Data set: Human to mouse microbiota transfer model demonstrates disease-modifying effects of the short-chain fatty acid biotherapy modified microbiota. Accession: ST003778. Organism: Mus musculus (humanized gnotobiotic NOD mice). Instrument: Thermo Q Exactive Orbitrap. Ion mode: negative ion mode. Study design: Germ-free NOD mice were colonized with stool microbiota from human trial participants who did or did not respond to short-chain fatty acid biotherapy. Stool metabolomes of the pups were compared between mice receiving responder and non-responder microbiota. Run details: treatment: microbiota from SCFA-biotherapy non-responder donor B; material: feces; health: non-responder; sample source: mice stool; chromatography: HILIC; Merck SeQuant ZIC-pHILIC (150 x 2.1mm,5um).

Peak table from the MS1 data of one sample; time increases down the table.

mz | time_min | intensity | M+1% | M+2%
290.1141 | 9.05 | 6.2e5 | - | -
232.0283 | 9.05 | 5.4e5 | - | -
376.1523 | 9.05 | 5.3e5 | - | -
153.0668 | 9.05 | 4.7e5 | - | -
290.0974 | 9.05 | 3.7e5 | - | -
133.0142 | 9.05 | 3.5e5 | - | -
348.1501 | 9.05 | 3.5e5 | - | -
207.0773 | 9.05 | 3.1e5 | - | -
156.0490 | 9.05 | 2.3e5 | - | -
355.0871 | 9.07 | 2.0e6 | - | -
330.6156 | 9.07 | 1.4e6 | - | -
133.0505 | 9.07 | 1.1e6 | - | -
267.1095 | 9.07 | 1.0e6 | - | -
377.1562 | 9.07 | 9.0e5 | - | -
141.0556 | 9.07 | 5.5e5 | - | -
381.1657 | 9.07 | 4.2e5 | - | -
291.0978 | 9.07 | 4.0e5 | - | -
85.0292 | 9.07 | 3.8e5 | - | -
359.1245 | 9.07 | 3.0e5 | - | -
457.1515 | 9.07 | 2.8e5 | - | -
211.0470 | 9.07 | 2.8e5 | - | -
173.0818 | 9.08 | 1.7e6 | - | -
142.0508 | 9.08 | 8.7e5 | - | -
232.1185 | 9.08 | 6.8e5 | - | -
294.1460 | 9.08 | 6.3e5 | - | -
557.1658 | 9.08 | 4.7e5 | - | -
437.1563 | 9.08 | 4.5e5 | - | -
415.1719 | 9.08 | 4.2e5 | - | -
518.1805 | 9.08 | 3.2e5 | - | -
415.1236 | 9.08 | 3.2e5 | - | -
274.0578 | 9.08 | 2.8e5 | - | -
282.0967 | 9.08 | 2.7e5 | - | -
160.0333 | 9.08 | 2.5e5 | - | -
177.0142 | 9.10 | 2.1e6 | - | -
130.0508 | 9.10 | 7.6e5 | - | -
219.7402 | 9.10 | 7.4e5 | - | -
363.0733 | 9.10 | 6.6e5 | - | -
467.1394 | 9.10 | 4.0e5 | - | -
228.1350 | 9.10 | 3.5e5 | - | -
293.0881 | 9.10 | 3.4e5 | - | -
223.1337 | 9.10 | 3.2e5 | - | -
177.0091 | 9.11 | 1.3e6 | - | -
184.0434 | 9.11 | 9.2e5 | - | -
150.0421 | 9.11 | 3.9e5 | - | -
209.0821 | 9.11 | 3.6e5 | - | -
179.0560 | 9.11 | 3.0e5 | - | -
399.1421 | 9.11 | 3.0e5 | - | -
90.9712 | 9.11 | 2.9e5 | - | -
283.0642 | 9.13 | 2.3e6 | 34 | -
87.0449 | 9.13 | 1.7e6 | - | -
256.1301 | 9.13 | 8.0e5 | - | -
269.1501 | 9.13 | 6.5e5 | - | -
314.1232 | 9.13 | 6.5e5 | - | -
230.0290 | 9.13 | 4.9e5 | - | -
85.0293 | 9.13 | 4.6e5 | - | -
405.1978 | 9.13 | 3.9e5 | - | -
167.0345 | 9.13 | 2.8e5 | - | -
677.4957 | 9.13 | 2.4e5 | - | -
177.0746 | 9.14 | 6.7e5 | - | -
465.1236 | 9.14 | 4.4e5 | - | -
430.1346 | 9.14 | 4.4e5 | - | -
483.1337 | 9.14 | 3.3e5 | - | -
311.1244 | 9.14 | 3.2e5 | - | -
183.1026 | 9.14 | 3.1e5 | - | -
249.0871 | 9.14 | 3.0e5 | - | -
156.0302 | 9.16 | 6.5e5 | - | -
178.0179 | 9.16 | 5.4e5 | - | -
120.0453 | 9.16 | 4.8e5 | - | -
447.1136 | 9.16 | 4.6e5 | - | -
333.0285 | 9.16 | 4.1e5 | - | -
178.0870 | 9.16 | 4.0e5 | - | -
219.1753 | 9.16 | 3.7e5 | - | -
188.1119 | 9.16 | 3.5e5 | - | -
129.0556 | 9.16 | 2.8e5 | - | -
191.0922 | 9.16 | 2.5e5 | - | -
305.1601 | 9.17 | 5.1e5 | - | -
207.0878 | 9.17 | 4.0e5 | - | -
304.1514 | 9.17 | 3.8e5 | - | -
351.1559 | 9.17 | 3.8e5 | - | -
357.0982 | 9.17 | 3.7e5 | - | -
240.0987 | 9.17 | 3.4e5 | - | -
153.0191 | 9.17 | 2.8e5 | - | -
232.0643 | 9.17 | 2.7e5 | - | -
248.0781 | 9.17 | 2.4e5 | - | -
234.0627 | 9.19 | 2.3e6 | - | -
598.1487 | 9.19 | 2.1e6 | - | -
266.1030 | 9.19 | 1.0e6 | - | -
404.6960 | 9.19 | 7.9e5 | - | -
809.3954 | 9.19 | 6.7e5 | 47 | -
523.1456 | 9.19 | 4.9e5 | - | -
348.1290 | 9.19 | 4.5e5 | - | -
398.1442 | 9.19 | 4.4e5 | - | -
381.1307 | 9.19 | 3.5e5 | - | -
276.1003 | 9.19 | 3.3e5 | - | -
123.0562 | 9.19 | 3.0e5 | - | -
579.1349 | 9.19 | 2.6e5 | - | -
157.1233 | 9.19 | 2.3e5 | - | -
144.0665 | 9.20 | 1.0e6 | - | -
347.1243 | 9.20 | 8.5e5 | - | -
185.1056 | 9.20 | 4.4e5 | - | -
833.8767 | 9.20 | 2.8e5 | - | -
267.1354 | 9.20 | 2.5e5 | - | -
537.1241 | 9.22 | 2.2e6 | 28 | -
268.0590 | 9.22 | 1.8e6 | 35 | -
148.0767 | 9.22 | 9.6e5 | - | -
205.0353 | 9.22 | 8.3e5 | - | -
221.0125 | 9.22 | 7.6e5 | - | -
269.4617 | 9.22 | 6.6e5 | - | -
291.0542 | 9.22 | 5.9e5 | - | -
272.1138 | 9.22 | 5.9e5 | - | -
280.0944 | 9.22 | 3.5e5 | - | -
463.0874 | 9.22 | 2.8e5 | - | -
200.0926 | 9.22 | 2.4e5 | - | -
175.0247 | 9.23 | 2.1e6 | - | -
191.0560 | 9.23 | 1.6e6 | - | -
184.0614 | 9.23 | 1.1e6 | - | -
211.0281 | 9.23 | 9.2e5 | - | -
174.0559 | 9.23 | 7.8e5 | - | -
267.0981 | 9.23 | 6.4e5 | - | -
193.0506 | 9.23 | 4.7e5 | - | -
344.1820 | 9.23 | 4.4e5 | - | -
261.0872 | 9.23 | 3.0e5 | - | -
134.0471 | 9.25 | 1.6e6 | - | -
404.1950 | 9.25 | 1.6e6 | - | -
307.0493 | 9.25 | 1.1e6 | - | -
135.0450 | 9.25 | 6.9e5 | - | -
127.0763 | 9.25 | 5.8e5 | - | -
336.1085 | 9.25 | 4.2e5 | - | -
384.1293 | 9.25 | 3.9e5 | - | -
372.1293 | 9.25 | 3.7e5 | - | -
151.0511 | 9.25 | 2.5e5 | - | -
191.0019 | 9.26 | 9.6e5 | - | -
239.1034 | 9.26 | 6.1e5 | - | -
331.1633 | 9.26 | 3.8e5 | - | -
280.0823 | 9.26 | 2.9e5 | - | -
299.1243 | 9.26 | 2.5e5 | - | -
317.0859 | 9.26 | 2.4e5 | - | -
179.0349 | 9.28 | 2.4e6 | - | -
182.0458 | 9.28 | 1.3e6 | - | -
236.1037 | 9.28 | 9.4e5 | - | -
313.0924 | 9.28 | 5.0e5 | - | -
251.0232 | 9.28 | 4.7e5 | - | -
112.0402 | 9.28 | 3.0e5 | - | -
349.1396 | 9.28 | 2.5e5 | - | -
238.0831 | 9.29 | 1.6e6 | - | -
130.0870 | 9.29 | 8.3e5 | - | -
210.0406 | 9.29 | 5.6e5 | - | -
191.0826 | 9.29 | 5.1e5 | - | -
222.9739 | 9.29 | 4.7e5 | - | -
153.0560 | 9.29 | 2.7e5 | - | -
169.0982 | 9.29 | 2.4e5 | - | -
190.0178 | 9.31 | 2.2e6 | 11 | -
371.2184 | 9.31 | 9.0e5 | - | -
370.1133 | 9.31 | 5.1e5 | - | -
381.0770 | 9.31 | 2.5e5 | - | -
114.0559 | 9.32 | 2.0e6 | - | -
599.1510 | 9.32 | 6.8e5 | - | -
235.0702 | 9.32 | 6.8e5 | - | -
369.0492 | 9.32 | 5.0e5 | - | -
200.0647 | 9.32 | 3.0e5 | - | -
195.0774 | 9.34 | 5.9e5 | - | -
335.0607 | 9.34 | 4.9e5 | - | -
332.0983 | 9.34 | 3.6e5 | - | -
324.1396 | 9.34 | 3.4e5 | - | -
179.0824 | 9.34 | 2.4e5 | - | -
390.0496 | 9.35 | 3.9e5 | - | -
407.1570 | 9.35 | 3.9e5 | - | -
159.0774 | 9.35 | 3.6e5 | - | -
173.0930 | 9.35 | 3.5e5 | - | -
166.0178 | 9.35 | 3.2e5 | - | -
229.0825 | 9.35 | 3.2e5 | - | -
216.0510 | 9.37 | 1.1e6 | - | -
355.1030 | 9.37 | 2.9e5 | - | -
799.1712 | 9.37 | 2.8e5 | - | -
173.0454 | 9.38 | 1.5e6 | - | -
399.0816 | 9.38 | 9.9e5 | 42 | -
121.0582 | 9.38 | 7.6e5 | - | -
275.1033 | 9.38 | 4.4e5 | - | -
333.0807 | 9.38 | 3.4e5 | - | -
407.1130 | 9.38 | 3.0e5 | - | -
110.9756 | 9.40 | 2.5e6 | - | -
233.0665 | 9.40 | 2.3e6 | - | -
293.1434 | 9.40 | 8.5e5 | - | -
225.0397 | 9.40 | 6.4e5 | - | -
359.0977 | 9.40 | 4.3e5 | - | -
281.1141 | 9.40 | 4.3e5 | - | -
154.0145 | 9.40 | 4.1e5 | - | -
249.0982 | 9.40 | 3.7e5 | - | -
299.1501 | 9.40 | 3.6e5 | - | -
212.0563 | 9.41 | 2.3e6 | 9 | -
150.0559 | 9.41 | 8.9e5 | - | -
213.0516 | 9.41 | 8.2e5 | - | -
371.0973 | 9.41 | 4.1e5 | - | -
227.0231 | 9.41 | 3.6e5 | - | -
181.0982 | 9.41 | 2.8e5 | - | -
273.0617 | 9.43 | 1.8e6 | - | -
332.0778 | 9.43 | 1.4e6 | - | -
223.1086 | 9.43 | 1.0e6 | - | -
121.0294 | 9.43 | 8.3e5 | - | -
204.0511 | 9.45 | 1.6e6 | - | -
267.0475 | 9.45 | 1.2e6 | - | -
116.0716 | 9.45 | 7.9e5 | - | -
277.0775 | 9.45 | 3.2e5 | - | -
242.0249 | 9.45 | 3.2e5 | - | -
240.0280 | 9.46 | 6.4e5 | - | -
358.1134 | 9.46 | 5.3e5 | - | -
153.0376 | 9.46 | 4.8e5 | - | -
271.1304 | 9.46 | 3.9e5 | - | -
211.0612 | 9.46 | 2.6e5 | - | -
246.0981 | 9.48 | 1.1e6 | - | -
430.0652 | 9.48 | 6.0e5 | - | -
386.1098 | 9.48 | 3.3e5 | - | -
300.0725 | 9.48 | 2.7e5 | - | -
368.1205 | 9.48 | 2.4e5 | - | -
126.0196 | 9.49 | 2.2e6 | - | -
270.1104 | 9.49 | 1.1e6 | - | -
123.0451 | 9.49 | 6.3e5 | - | -
368.0991 | 9.49 | 3.9e5 | - | -
337.1403 | 9.49 | 3.8e5 | - | -
392.1459 | 9.49 | 3.5e5 | - | -
436.1095 | 9.49 | 2.6e5 | - | -
323.1365 | 9.51 | 2.2e6 | - | -
213.0881 | 9.51 | 8.6e5 | - | -
221.0457 | 9.51 | 4.4e5 | - | -
201.0514 | 9.51 | 4.0e5 | - | -
331.1503 | 9.51 | 3.6e5 | - | -
214.1195 | 9.51 | 3.5e5 | - | -
273.1340 | 9.51 | 2.9e5 | - | -
296.1135 | 9.51 | 2.6e5 | - | -
203.0327 | 9.51 | 2.5e5 | - | -
231.0511 | 9.52 | 2.5e6 | 11 | -
222.9917 | 9.52 | 1.8e6 | - | -
403.1718 | 9.52 | 1.6e6 | 20 | -
183.0660 | 9.52 | 1.0e6 | - | -
176.0563 | 9.52 | 9.5e5 | - | -
198.0230 | 9.52 | 4.9e5 | - | -
171.0660 | 9.52 | 4.7e5 | - | -
242.0670 | 9.54 | 1.1e6 | - | -
163.0400 | 9.54 | 5.3e5 | - | -
173.0647 | 9.55 | 5.9e5 | - | -
167.0349 | 9.55 | 5.0e5 | - | -
514.3261 | 9.55 | 3.2e5 | - | -
183.1025 | 9.55 | 2.6e5 | - | -
408.1779 | 9.55 | 2.5e5 | - | -
340.1401 | 9.55 | 2.5e5 | - | -
103.0399 | 9.55 | 2.3e5 | - | -
164.0578 | 9.57 | 2.1e6 | - | -
144.1029 | 9.57 | 6.9e5 | - | -
246.0610 | 9.57 | 4.5e5 | - | -
186.0407 | 9.57 | 3.8e5 | - | -
291.0723 | 9.57 | 3.7e5 | - | -
293.0334 | 9.57 | 3.7e5 | - | -
229.0981 | 9.57 | 3.6e5 | - | -
262.1295 | 9.57 | 3.3e5 | - | -
278.0696 | 9.58 | 5.6e5 | - | -
279.1351 | 9.58 | 4.3e5 | - | -
326.0881 | 9.58 | 3.6e5 | - | -
110.9579 | 9.58 | 3.6e5 | - | -
112.0515 | 9.58 | 2.9e5 | - | -
242.0128 | 9.58 | 2.6e5 | - | -
178.0178 | 9.58 | 2.3e5 | - | -
188.0563 | 9.60 | 9.8e5 | - | -
164.0480 | 9.60 | 8.1e5 | - | -
187.0248 | 9.60 | 6.1e5 | - | -
302.0876 | 9.60 | 5.9e5 | - | -
273.0879 | 9.60 | 4.5e5 | - | -
345.1311 | 9.60 | 3.1e5 | - | -
162.0230 | 9.60 | 2.9e5 | - | -
457.1824 | 9.60 | 2.3e5 | - | -
329.1031 | 9.61 | 2.4e6 | 18 | -
222.0775 | 9.61 | 1.7e6 | - | -
203.1036 | 9.61 | 1.4e6 | - | -
356.1475 | 9.61 | 6.5e5 | - | -
100.0039 | 9.61 | 3.6e5 | - | -
229.0353 | 9.61 | 3.1e5 | - | -
238.1084 | 9.61 | 3.0e5 | - | -
479.2872 | 9.61 | 2.9e5 | - | -
190.0720 | 9.63 | 2.3e6 | - | -
307.1298 | 9.63 | 1.0e6 | - | -
357.1192 | 9.63 | 4.2e5 | - | -
143.0348 | 9.64 | 1.2e6 | - | -
308.1346 | 9.64 | 4.2e5 | - | -
191.0197 | 9.64 | 3.0e5 | - | -
158.0640 | 9.64 | 2.7e5 | - | -
231.1237 | 9.66 | 1.6e6 | - | -
191.0019 | 9.66 | 9.4e5 | - | -
236.0566 | 9.66 | 5.7e5 | - | -
206.0127 | 9.66 | 5.7e5 | - | -
276.0511 | 9.66 | 3.9e5 | - | -
412.0550 | 9.66 | 3.9e5 | - | -
214.0357 | 9.66 | 3.8e5 | - | -
368.1457 | 9.66 | 2.4e5 | - | -
317.1029 | 9.67 | 1.2e6 | - | -
291.1088 | 9.69 | 5.1e5 | - | -
207.0170 | 9.69 | 4.7e5 | - | -
256.1189 | 9.69 | 3.1e5 | - | -
226.4031 | 9.69 | 2.8e5 | - | -
268.9713 | 9.69 | 2.4e5 | - | -
245.0934 | 9.70 | 1.9e6 | - | -
160.0614 | 9.70 | 1.6e6 | - | -
176.9862 | 9.70 | 5.6e5 | - | -
659.3323 | 9.70 | 5.1e5 | - | -
206.9645 | 9.70 | 4.2e5 | - | -
356.0985 | 9.70 | 3.3e5 | - | -
385.2567 | 9.72 | 2.7e5 | - | -
250.0724 | 9.72 | 2.6e5 | - | -
270.1291 | 9.73 | 1.1e6 | - | -
342.1670 | 9.73 | 6.0e5 | - | -
291.0973 | 9.73 | 3.8e5 | - | -
220.0364 | 9.73 | 3.8e5 | - | -
207.0131 | 9.73 | 3.4e5 | - | -
568.1378 | 9.75 | 9.8e5 | - | -
193.0721 | 9.75 | 3.0e5 | - | -
209.9958 | 9.75 | 2.7e5 | - | -
154.0510 | 9.76 | 2.3e6 | 9 | -
220.0645 | 9.76 | 6.9e5 | - | -
477.1291 | 9.76 | 5.3e5 | - | -
375.1193 | 9.76 | 4.6e5 | - | -
252.0875 | 9.76 | 3.7e5 | - | -
342.1318 | 9.76 | 2.9e5 | - | -
253.0830 | 9.78 | 5.8e5 | - | -
254.1028 | 9.78 | 5.2e5 | - | -
569.1123 | 9.78 | 4.4e5 | - | -
216.0337 | 9.78 | 4.3e5 | - | -
466.0559 | 9.78 | 3.6e5 | - | -
363.1193 | 9.78 | 3.0e5 | - | -
408.1773 | 9.78 | 2.8e5 | - | -
339.1556 | 9.78 | 2.4e5 | - | -
406.1818 | 9.78 | 2.4e5 | - | -
451.0658 | 9.79 | 1.5e6 | 19 | -
255.0508 | 9.79 | 3.4e5 | - | -
260.0771 | 9.79 | 3.3e5 | - | -
186.9705 | 9.79 | 3.1e5 | - | -
318.1054 | 9.79 | 2.5e5 | - | -
200.0564 | 9.81 | 2.0e6 | - | -
334.1142 | 9.81 | 8.8e5 | - | -
229.1083 | 9.81 | 7.4e5 | - | -
193.0175 | 9.81 | 6.8e5 | - | -
147.0572 | 9.81 | 6.3e5 | - | -
284.0537 | 9.81 | 4.3e5 | - | -
181.5720 | 9.81 | 2.8e5 | - | -
342.0788 | 9.81 | 2.6e5 | - | -
353.0333 | 9.82 | 1.2e6 | 22 | -
362.1174 | 9.82 | 1.1e6 | - | -
248.0778 | 9.82 | 4.0e5 | - | -
298.0927 | 9.82 | 3.4e5 | - | -
194.0457 | 9.82 | 3.2e5 | - | -
413.1649 | 9.82 | 3.2e5 | - | -
237.0987 | 9.82 | 2.7e5 | - | -
129.0556 | 9.82 | 2.3e5 | - | -
258.0516 | 9.84 | 1.6e6 | 17 | -
493.0976 | 9.84 | 8.4e5 | - | -
412.1239 | 9.84 | 5.6e5 | - | -
220.0823 | 9.85 | 1.5e6 | - | -
327.0719 | 9.85 | 1.3e6 | 16 | -
303.1559 | 9.85 | 1.2e6 | - | -
251.1030 | 9.85 | 8.8e5 | - | -
214.0450 | 9.85 | 5.8e5 | - | -
282.0290 | 9.85 | 5.6e5 | - | -
198.0407 | 9.85 | 4.7e5 | - | -
279.0387 | 9.85 | 4.6e5 | - | -
135.0662 | 9.87 | 8.3e5 | - | -
284.1133 | 9.87 | 5.7e5 | - | -
249.0074 | 9.87 | 4.7e5 | - | -
469.0759 | 9.87 | 4.4e5 | - | -
233.0124 | 9.87 | 4.2e5 | - | -
211.0722 | 9.87 | 3.6e5 | - | -
271.0456 | 9.87 | 3.5e5 | - | -
181.0176 | 9.87 | 3.4e5 | - | -
207.0507 | 9.87 | 3.2e5 | - | -
177.0768 | 9.87 | 2.6e5 | - | -
677.4965 | 9.87 | 2.4e5 | - | -
184.0726 | 9.88 | 9.5e5 | - | -
265.0443 | 9.88 | 7.6e5 | - | -
165.0228 | 9.88 | 6.8e5 | - | -
246.0454 | 9.88 | 5.2e5 | - | -
324.0228 | 9.88 | 3.3e5 | - | -
327.0443 | 9.88 | 2.8e5 | - | -
185.1057 | 9.88 | 2.8e5 | - | -
259.1184 | 9.90 | 1.2e6 | - | -
292.1042 | 9.90 | 5.6e5 | - | -
130.0508 | 9.90 | 3.8e5 | - | -
183.1026 | 9.90 | 2.7e5 | - | -
266.0663 | 9.90 | 2.7e5 | - | -
306.0577 | 9.91 | 5.2e5 | - | -
146.0458 | 9.91 | 3.2e5 | - | -
149.0455 | 9.91 | 3.1e5 | - | -
333.0284 | 9.91 | 2.6e5 | - | -
545.2338 | 9.91 | 2.6e5 | - | -
111.0450 | 9.91 | 2.3e5 | - | -
240.0877 | 9.93 | 1.9e6 | - | -
147.0450 | 9.93 | 6.7e5 | - | -
423.1617 | 9.93 | 3.8e5 | - | -
255.1236 | 9.93 | 3.3e5 | - | -
372.1294 | 9.93 | 3.2e5 | - | -
237.0877 | 9.93 | 3.0e5 | - | -
322.0924 | 9.93 | 2.5e5 | - | -
281.0884 | 9.93 | 2.5e5 | - | -
360.1281 | 9.93 | 2.4e5 | - | -
174.0988 | 9.94 | 2.4e6 | - | -
